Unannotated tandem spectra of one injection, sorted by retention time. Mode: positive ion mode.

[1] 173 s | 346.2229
```text
1) (346.219, 43)
2) (306.117, 14)
3) (301.192, 31)
4) (246.136, 35)
5) (244.086, 27)
6) (218.886, 28)
7) (211.074, 34)
8) (188.082, 100)
9) (183.033, 18)
10) (162.098, 35)
11) (145.047, 30)
12) (105.070, 32)
13) (102.091, 25)
14) (99.948, 16)
15) (99.061, 27)
```

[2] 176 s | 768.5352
```text
1) (768.539, 100)
2) (628.449, 41)
3) (628.394, 37)
4) (502.399, 37)
5) (478.089, 39)
6) (467.370, 38)
7) (386.265, 44)
8) (385.272, 69)
9) (336.935, 42)
10) (324.198, 40)
11) (303.208, 41)
12) (302.205, 38)
13) (190.923, 37)
14) (184.169, 98)
15) (166.160, 86)
16) (146.094, 44)
17) (145.052, 42)
18) (94.026, 50)
```

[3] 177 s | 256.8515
```text
1) (218.945, 15)
2) (203.098, 13)
3) (202.110, 50)
4) (198.129, 25)
5) (184.174, 14)
6) (170.098, 17)
7) (145.050, 96)
8) (128.107, 28)
9) (126.057, 13)
10) (123.117, 29)
11) (105.071, 16)
12) (103.097, 17)
13) (102.092, 100)
14) (101.012, 14)
15) (99.043, 27)
16) (95.075, 15)
17) (84.933, 13)
18) (81.070, 13)
```

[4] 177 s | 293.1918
```text
1) (228.123, 13)
2) (206.113, 12)
3) (203.112, 23)
4) (202.108, 97)
5) (201.968, 13)
6) (193.140, 11)
7) (188.912, 10)
8) (184.174, 11)
9) (145.051, 89)
10) (145.030, 12)
11) (145.001, 14)
12) (131.092, 13)
13) (128.837, 12)
14) (123.117, 60)
15) (102.093, 100)
16) (101.026, 23)
17) (93.071, 12)
18) (82.940, 13)
```

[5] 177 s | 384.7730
```text
1) (352.899, 18)
2) (327.226, 15)
3) (325.228, 29)
4) (284.176, 18)
5) (284.146, 20)
6) (228.122, 16)
7) (206.917, 15)
8) (202.109, 36)
9) (193.132, 21)
10) (185.172, 23)
11) (183.093, 23)
12) (166.997, 21)
13) (156.106, 15)
14) (145.055, 19)
15) (128.105, 40)
16) (124.123, 20)
17) (123.118, 34)
18) (102.092, 100)
```

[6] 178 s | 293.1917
```text
1) (282.163, 14)
2) (224.890, 17)
3) (212.915, 15)
4) (202.108, 82)
5) (160.138, 13)
6) (156.950, 15)
7) (145.090, 13)
8) (145.050, 77)
9) (136.098, 16)
10) (124.931, 11)
11) (123.857, 11)
12) (123.120, 39)
13) (121.106, 10)
14) (108.095, 10)
15) (102.090, 100)
16) (101.028, 20)
17) (100.862, 13)
18) (48.050, 14)
```

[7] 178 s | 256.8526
```text
1) (202.107, 51)
2) (191.942, 16)
3) (183.966, 21)
4) (169.108, 21)
5) (165.112, 21)
6) (146.051, 14)
7) (145.053, 49)
8) (128.124, 16)
9) (128.106, 16)
10) (124.116, 23)
11) (123.116, 43)
12) (121.108, 15)
13) (102.092, 100)
14) (101.098, 20)
15) (101.028, 14)
16) (95.087, 14)
17) (81.928, 14)
18) (78.025, 13)
```

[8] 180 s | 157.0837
```text
1) (143.072, 29)
2) (142.065, 83)
3) (124.974, 100)
4) (115.968, 44)
```

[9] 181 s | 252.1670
```text
1) (236.145, 18)
2) (234.950, 24)
3) (209.945, 23)
4) (205.217, 26)
5) (202.104, 24)
6) (198.926, 27)
7) (150.996, 17)
8) (146.089, 25)
9) (145.055, 25)
10) (142.078, 26)
11) (128.113, 25)
12) (123.120, 37)
13) (122.057, 27)
14) (120.059, 78)
15) (107.919, 23)
16) (102.090, 100)
17) (101.038, 21)
18) (100.072, 21)
```

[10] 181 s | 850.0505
```text
1) (808.995, 25)
2) (808.002, 100)
3) (698.457, 18)
4) (567.283, 17)
5) (563.956, 17)
6) (523.944, 34)
7) (506.825, 17)
8) (501.953, 18)
9) (451.941, 16)
10) (360.008, 21)
11) (359.944, 17)
12) (342.916, 16)
13) (342.868, 16)
14) (313.216, 19)
15) (285.913, 17)
16) (265.192, 31)
17) (184.115, 21)
18) (135.001, 16)
```

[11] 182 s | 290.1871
```text
1) (271.153, 18)
2) (261.092, 16)
3) (246.111, 15)
4) (228.131, 18)
5) (211.178, 16)
6) (202.111, 73)
7) (193.132, 20)
8) (145.052, 100)
9) (144.865, 16)
10) (144.104, 16)
11) (143.095, 31)
12) (140.111, 19)
13) (123.116, 36)
14) (102.092, 14)
15) (99.044, 18)
16) (94.062, 20)
17) (77.039, 16)
18) (50.051, 15)
```

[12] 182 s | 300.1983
```text
1) (245.157, 23)
2) (227.142, 35)
3) (216.122, 97)
4) (202.112, 56)
5) (169.095, 27)
6) (162.082, 19)
7) (159.065, 53)
8) (145.053, 34)
9) (143.094, 100)
10) (128.110, 16)
11) (126.056, 22)
12) (123.118, 44)
13) (120.992, 16)
14) (117.111, 16)
15) (115.066, 18)
16) (115.042, 23)
17) (102.092, 18)
18) (99.045, 40)
```

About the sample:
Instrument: maXis
Study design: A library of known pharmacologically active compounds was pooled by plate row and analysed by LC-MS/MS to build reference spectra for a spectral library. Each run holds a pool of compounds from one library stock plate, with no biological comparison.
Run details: extract: methanol; run type: standard; dose: 10 µM
Title: NIH Pharmacologically Active Library
MassIVE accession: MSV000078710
